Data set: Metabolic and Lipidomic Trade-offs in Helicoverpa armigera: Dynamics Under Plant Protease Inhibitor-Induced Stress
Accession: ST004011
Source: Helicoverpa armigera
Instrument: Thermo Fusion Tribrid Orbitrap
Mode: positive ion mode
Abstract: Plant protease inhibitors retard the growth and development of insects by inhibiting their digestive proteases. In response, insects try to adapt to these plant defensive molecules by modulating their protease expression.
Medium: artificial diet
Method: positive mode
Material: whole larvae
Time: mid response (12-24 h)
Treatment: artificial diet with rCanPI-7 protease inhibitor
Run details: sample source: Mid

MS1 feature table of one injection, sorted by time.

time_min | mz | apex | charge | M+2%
5.94 | 1184.636 | 8.6e4 | 3 | -
5.94 | 267.209 | 8.6e4 | - | -
5.94 | 329.282 | 8.0e4 | - | -
5.94 | 285.219 | 6.7e4 | - | -
5.94 | 284.868 | 6.5e4 | - | -
5.94 | 335.271 | 6.1e4 | - | -
5.94 | 241.194 | 5.5e4 | - | -
5.94 | 262.887 | 5.5e4 | - | -
5.94 | 315.266 | 5.4e4 | - | -
5.94 | 786.523 | 5.4e4 | - | -
5.94 | 271.204 | 4.7e4 | - | -
5.97 | 466.326 | 8.1e5 | 1 | -
5.97 | 667.412 | 1.7e5 | 1 | -
5.97 | 633.467 | 1.3e5 | - | -
5.97 | 489.311 | 1.1e5 | - | -
5.97 | 833.569 | 1.0e5 | - | -
5.97 | 423.376 | 1.0e5 | - | -
5.97 | 678.490 | 5.9e4 | - | -
5.97 | 489.354 | 5.5e4 | - | -
5.97 | 347.313 | 5.1e4 | - | -
5.97 | 651.491 | 4.8e4 | - | -
6.00 | 544.360 | 5.1e5 | 1 | -
6.00 | 527.334 | 4.0e5 | 1 | -
6.00 | 651.417 | 1.9e5 | 1 | -
6.00 | 559.444 | 1.8e5 | - | -
6.00 | 549.315 | 1.3e5 | - | -
6.00 | 1190.640 | 1.2e5 | - | -
6.00 | 560.439 | 8.7e4 | - | -
6.00 | 806.549 | 8.4e4 | - | -
6.00 | 606.469 | 7.9e4 | - | -
6.00 | 725.504 | 7.3e4 | - | -
6.00 | 921.484 | 7.3e4 | 1 | -
6.00 | 804.549 | 6.2e4 | 1 | -
6.00 | 261.220 | 5.6e4 | - | -
6.00 | 534.413 | 5.4e4 | - | -
6.00 | 1195.643 | 4.7e4 | - | -
6.00 | 653.434 | 4.2e4 | - | -
6.00 | 1196.311 | 4.2e4 | - | -
6.03 | 685.511 | 1.7e5 | 1 | 17
6.03 | 607.454 | 1.3e5 | - | -
6.03 | 701.506 | 1.1e5 | 1 | -
6.03 | 579.423 | 6.7e4 | - | -
6.03 | 625.361 | 5.7e4 | - | -
6.03 | 1184.302 | 4.9e4 | - | -
6.03 | 611.485 | 4.6e4 | - | -
6.06 | 562.480 | 1.2e6 | 1 | 8
6.06 | 468.342 | 3.1e5 | 1 | -
6.06 | 626.498 | 2.0e5 | 1 | -
6.06 | 1008.654 | 1.4e5 | 1 | 29
6.06 | 705.538 | 8.7e4 | - | -
6.06 | 1030.636 | 8.1e4 | 1 | -
6.06 | 628.511 | 6.9e4 | - | -
6.06 | 490.324 | 5.9e4 | - | -
6.06 | 523.154 | 5.8e4 | - | -
6.06 | 571.432 | 5.3e4 | - | -
6.06 | 362.301 | 4.9e4 | - | -
6.06 | 591.141 | 4.8e4 | - | -
6.06 | 406.290 | 4.7e4 | - | -
6.10 | 408.306 | 6.7e5 | 1 | -
6.10 | 609.470 | 5.5e4 | - | -
6.13 | 730.485 | 5.0e5 | 1 | 11
6.13 | 631.452 | 2.0e5 | 1 | -
6.13 | 424.280 | 1.0e5 | - | -
6.13 | 682.522 | 9.3e4 | 1 | -
6.13 | 342.298 | 8.1e4 | - | -
6.13 | 492.342 | 7.9e4 | - | -
6.13 | 557.410 | 6.3e4 | - | -
6.13 | 635.422 | 5.4e4 | 1 | -
6.13 | 535.397 | 5.4e4 | - | -
6.13 | 615.457 | 4.6e4 | - | -
6.13 | 656.507 | 4.2e4 | - | -
6.16 | 735.440 | 1.9e5 | 1 | -
6.16 | 431.382 | 1.9e5 | - | -
6.16 | 538.384 | 1.5e5 | 1 | -
6.16 | 652.511 | 1.5e5 | 1 | -
6.16 | 668.506 | 1.1e5 | 1 | -
6.16 | 510.389 | 8.9e4 | 1 | -
6.16 | 575.464 | 5.5e4 | - | -
6.19 | 526.443 | 4.2e4 | - | -
6.22 | 790.555 | 1.0e5 | 1 | -
6.22 | 513.384 | 4.5e4 | 2 | -
6.25 | 661.462 | 4.8e4 | - | -
6.25 | 1145.290 | 4.5e4 | - | -
6.28 | 836.537 | 2.8e5 | 1 | 19
6.28 | 409.413 | 1.2e5 | 1 | -
6.28 | 442.423 | 1.0e5 | 1 | -
6.28 | 635.483 | 4.9e4 | - | -
6.28 | 326.303 | 4.7e4 | - | -
6.31 | 372.345 | 1.6e5 | 1 | -
6.31 | 394.327 | 1.2e5 | - | -
6.31 | 411.306 | 6.7e4 | - | -
6.31 | 398.433 | 4.7e4 | - | -
6.31 | 1150.631 | 4.5e4 | 3 | -
6.31 | 491.371 | 4.3e4 | - | -
6.37 | 412.282 | 5.6e4 | 1 | -
6.37 | 551.367 | 4.9e4 | - | -
6.37 | 412.412 | 4.9e4 | - | -
6.37 | 546.413 | 4.6e4 | - | -
6.41 | 521.357 | 1.2e6 | 1 | -
6.41 | 516.402 | 9.3e5 | 1 | 5
